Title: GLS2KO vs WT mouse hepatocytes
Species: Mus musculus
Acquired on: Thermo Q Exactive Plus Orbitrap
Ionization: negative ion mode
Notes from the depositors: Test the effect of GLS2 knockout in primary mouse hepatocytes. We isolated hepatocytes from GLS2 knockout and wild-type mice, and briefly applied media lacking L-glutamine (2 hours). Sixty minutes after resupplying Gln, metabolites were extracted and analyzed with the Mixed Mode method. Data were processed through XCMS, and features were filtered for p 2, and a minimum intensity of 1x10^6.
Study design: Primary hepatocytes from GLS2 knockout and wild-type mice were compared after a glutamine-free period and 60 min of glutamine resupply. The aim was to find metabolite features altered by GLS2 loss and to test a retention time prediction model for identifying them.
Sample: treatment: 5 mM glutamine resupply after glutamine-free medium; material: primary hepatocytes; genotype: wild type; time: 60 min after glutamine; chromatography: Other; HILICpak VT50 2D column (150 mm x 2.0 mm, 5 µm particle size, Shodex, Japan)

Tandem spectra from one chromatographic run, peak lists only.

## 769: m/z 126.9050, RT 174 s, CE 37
126.9051 1.00; 127.0482 0.01

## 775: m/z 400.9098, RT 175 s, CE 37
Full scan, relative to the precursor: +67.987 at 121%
51.3686 0.09; 88.5496 0.11; 112.9861 1.00; 125.6484 0.10; 130.1265 0.11; 187.2838 0.10; 191.2123 0.09; 193.4892 0.10

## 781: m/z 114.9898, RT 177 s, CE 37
62.1052 0.20; 71.6810 1.00; 105.7434 0.29; 109.7339 0.19; 109.7426 0.20

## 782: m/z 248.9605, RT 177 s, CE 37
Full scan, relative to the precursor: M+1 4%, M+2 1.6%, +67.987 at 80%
107.0880 0.06; 112.9860 1.00; 113.9891 0.92; 223.8569 0.06

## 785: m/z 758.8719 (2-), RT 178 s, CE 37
50.5637 0.05; 67.7675 0.05; 70.5240 0.52; 112.9858 1.00; 180.9737 0.11; 248.9604 0.45; 316.9481 0.25; 384.9353 0.07; 568.5932 0.05; 862.5639 0.05

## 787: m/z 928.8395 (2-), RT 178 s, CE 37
112.9858 1.00; 180.9729 0.19; 248.9608 0.67; 316.9490 0.41; 384.9355 0.25; 452.9236 0.14; 582.4344 0.04; 971.1760 0.04

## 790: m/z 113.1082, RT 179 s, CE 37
51.3239 0.37; 52.9357 0.39; 54.3696 0.39; 68.4676 0.42; 68.9959 0.94; 72.4136 0.56; 78.7520 0.43; 79.2622 0.46; 84.9906 1.00

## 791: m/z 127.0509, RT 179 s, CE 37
126.9052 1.00

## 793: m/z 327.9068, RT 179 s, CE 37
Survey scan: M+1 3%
126.9052 1.00

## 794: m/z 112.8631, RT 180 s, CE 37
66.9790 0.12; 68.9958 0.64; 70.9703 1.00; 84.9906 0.96

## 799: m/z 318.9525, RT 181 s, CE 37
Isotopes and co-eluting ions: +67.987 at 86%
82.9292 0.11; 99.0295 0.12; 112.9860 1.00; 114.9903 0.55; 126.9051 0.19; 165.8542 0.14

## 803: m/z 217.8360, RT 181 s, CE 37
59.9451 0.07; 126.9051 0.86; 153.8859 0.06; 217.8360 1.00

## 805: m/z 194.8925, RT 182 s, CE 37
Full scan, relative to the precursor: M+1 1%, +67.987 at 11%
126.9050 1.00

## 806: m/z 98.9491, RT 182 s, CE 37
66.9740 0.01; 82.9542 0.05; 98.9491 1.00

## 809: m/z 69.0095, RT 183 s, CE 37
53.8187 0.19; 69.0095 1.00

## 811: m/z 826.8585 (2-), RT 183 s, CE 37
61.0175 0.05; 100.7244 0.05; 104.6180 0.05; 112.9856 1.00; 180.9739 0.07; 248.9606 0.26; 316.9469 0.11; 384.9357 0.09; 1182.2574 0.05; 1490.9792 0.07

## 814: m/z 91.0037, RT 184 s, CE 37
59.9475 0.14; 70.7361 1.00

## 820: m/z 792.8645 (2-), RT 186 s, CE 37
112.9857 1.00; 180.9727 0.15; 248.9605 0.56; 316.9483 0.39; 384.9373 0.16; 452.9245 0.08

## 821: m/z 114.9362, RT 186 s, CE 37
61.1740 0.05; 63.8533 0.05; 67.9927 0.05; 71.1423 0.14; 79.1038 0.06; 98.2290 0.06; 114.9364 1.00

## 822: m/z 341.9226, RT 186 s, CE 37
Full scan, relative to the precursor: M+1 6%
126.9052 1.00

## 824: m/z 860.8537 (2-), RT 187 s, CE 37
70.7654 0.04; 70.7695 0.08; 112.9857 1.00; 180.9732 0.21; 248.9607 0.66; 316.9488 0.49; 384.9359 0.17; 452.9222 0.07

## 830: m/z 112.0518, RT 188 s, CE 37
58.6386 0.09; 64.2027 0.10; 110.0688 0.11; 112.0516 1.00

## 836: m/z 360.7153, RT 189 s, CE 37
71.9600 0.05; 126.0908 0.04; 126.9051 0.67; 360.7153 1.00

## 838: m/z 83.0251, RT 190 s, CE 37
50.1486 0.15; 53.9604 0.18; 56.5123 0.21; 58.0995 0.17; 62.4318 0.18; 83.0251 1.00

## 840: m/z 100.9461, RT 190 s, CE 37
57.5724 0.02; 67.5071 0.01; 68.2996 0.01; 84.9514 0.03; 90.3132 0.02; 96.0980 0.01; 100.9462 1.00

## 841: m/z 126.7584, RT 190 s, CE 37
126.9051 1.00; 127.0515 0.01

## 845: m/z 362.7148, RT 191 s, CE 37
71.6709 0.16; 71.6744 0.08; 73.7061 0.06; 73.8679 0.06; 126.9049 0.51; 250.8763 0.08; 362.7153 1.00

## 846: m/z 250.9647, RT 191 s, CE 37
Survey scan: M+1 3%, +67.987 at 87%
64.9457 0.13; 100.9462 0.17; 112.9858 0.82; 114.9898 1.00; 184.7960 0.15; 212.9035 0.13; 220.1355 0.14

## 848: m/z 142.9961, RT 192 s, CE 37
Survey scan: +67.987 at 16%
69.2206 0.15; 72.4164 0.22; 75.0086 1.00

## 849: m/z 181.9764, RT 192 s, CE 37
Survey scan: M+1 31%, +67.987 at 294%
50.0132 0.71; 72.6070 0.87; 72.6105 0.88; 99.2284 0.70; 109.1582 0.68; 112.9859 1.00; 113.9892 0.81; 126.4438 0.77; 130.7725 0.73

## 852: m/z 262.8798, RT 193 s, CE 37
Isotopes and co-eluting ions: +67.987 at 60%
72.1276 0.15; 73.4664 0.07; 126.9051 1.00; 194.8928 0.34; 223.7499 0.06

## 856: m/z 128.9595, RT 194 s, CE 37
57.3822 0.18; 71.2561 0.25; 71.2596 1.00; 115.2516 0.19

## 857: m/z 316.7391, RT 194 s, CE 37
112.9857 1.00; 180.9733 0.04; 316.7394 0.05

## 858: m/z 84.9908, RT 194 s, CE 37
59.6990 0.87; 60.0916 0.87; 68.7457 1.00

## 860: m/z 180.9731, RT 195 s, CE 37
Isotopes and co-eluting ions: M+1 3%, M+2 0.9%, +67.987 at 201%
112.9858 1.00

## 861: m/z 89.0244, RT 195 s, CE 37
54.0739 0.50; 55.4028 0.54; 56.7921 0.53; 59.1214 0.49; 62.1383 0.57; 64.4111 0.60; 66.8129 0.56; 72.7052 0.72; 86.7647 0.52; 89.0247 1.00

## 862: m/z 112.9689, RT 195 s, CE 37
54.8010 0.42; 80.7572 0.36; 84.9907 1.00; 89.6016 0.54; 103.5844 0.38

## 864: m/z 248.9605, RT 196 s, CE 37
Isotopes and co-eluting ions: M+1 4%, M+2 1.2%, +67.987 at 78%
112.9858 1.00

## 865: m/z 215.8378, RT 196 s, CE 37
126.9052 0.49; 215.8379 1.00

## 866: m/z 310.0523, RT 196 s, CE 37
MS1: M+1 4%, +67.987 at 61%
74.7117 0.39; 102.0563 0.70; 170.0440 0.45; 174.0777 1.00

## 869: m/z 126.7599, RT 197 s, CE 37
126.9050 1.00

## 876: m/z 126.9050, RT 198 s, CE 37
126.9051 1.00

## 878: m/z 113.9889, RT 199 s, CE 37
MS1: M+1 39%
63.9399 0.87; 69.2730 0.76; 70.5475 0.86; 75.7999 1.00; 83.1926 0.83

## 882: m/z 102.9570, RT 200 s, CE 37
58.5053 0.10; 59.0137 1.00; 66.3354 0.09; 76.8560 0.10; 101.1725 0.09

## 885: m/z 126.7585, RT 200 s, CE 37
126.9051 1.00; 127.0498 0.01

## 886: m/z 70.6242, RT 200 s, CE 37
54.1339 0.87; 59.8001 0.88; 66.2556 1.00

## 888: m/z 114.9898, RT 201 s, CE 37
58.6407 0.98; 66.0041 0.83; 68.7383 1.00; 75.5002 0.99

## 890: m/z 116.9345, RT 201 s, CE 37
88.9969 0.11; 93.9180 0.09; 111.9874 0.11; 116.9347 1.00

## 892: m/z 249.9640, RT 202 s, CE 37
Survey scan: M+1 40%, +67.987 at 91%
83.0074 0.07; 112.9860 0.87; 113.9892 1.00; 130.0672 0.08; 206.9279 0.09

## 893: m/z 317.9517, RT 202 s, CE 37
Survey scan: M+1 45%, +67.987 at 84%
51.5650 0.04; 64.3968 0.04; 64.4377 0.05; 74.4558 0.05; 85.3235 0.06; 112.9857 1.00; 113.9891 0.62; 175.9525 0.05; 179.3231 0.05; 180.5685 0.05

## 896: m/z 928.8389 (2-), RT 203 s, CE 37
112.9858 1.00; 180.9735 0.09; 248.9609 0.49; 316.9491 0.34; 361.5323 0.04; 384.9375 0.18; 446.7754 0.05; 452.9260 0.06; 502.0322 0.04; 924.3928 0.05

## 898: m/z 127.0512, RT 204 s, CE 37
126.9051 1.00

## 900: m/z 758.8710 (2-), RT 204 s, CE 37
112.9857 1.00; 173.0536 0.08; 180.9728 0.10; 248.9619 0.28; 295.8424 0.08; 316.9475 0.26; 356.0015 0.08; 384.9392 0.10; 697.2484 0.08; 720.5566 0.08

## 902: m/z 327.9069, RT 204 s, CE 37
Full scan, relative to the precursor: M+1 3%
126.9051 1.00

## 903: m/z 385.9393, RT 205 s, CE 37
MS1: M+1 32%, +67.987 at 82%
50.9831 0.07; 85.0290 0.06; 112.9857 1.00; 113.9891 0.48; 115.1437 0.06; 307.3770 0.06

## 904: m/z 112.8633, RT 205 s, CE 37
63.8417 0.52; 68.9958 0.94; 71.4034 0.55; 84.9906 1.00; 105.0035 0.47

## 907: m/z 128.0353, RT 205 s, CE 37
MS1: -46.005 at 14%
53.2839 0.10; 70.5236 1.00; 73.0763 0.12; 93.2810 0.10; 97.0283 0.10; 128.0353 0.22

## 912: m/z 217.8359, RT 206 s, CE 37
81.8918 0.04; 126.9051 0.60; 217.8361 1.00

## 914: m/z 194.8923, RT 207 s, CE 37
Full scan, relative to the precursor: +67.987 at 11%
126.9052 1.00

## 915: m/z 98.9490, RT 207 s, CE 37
82.9542 0.05; 98.9491 1.00
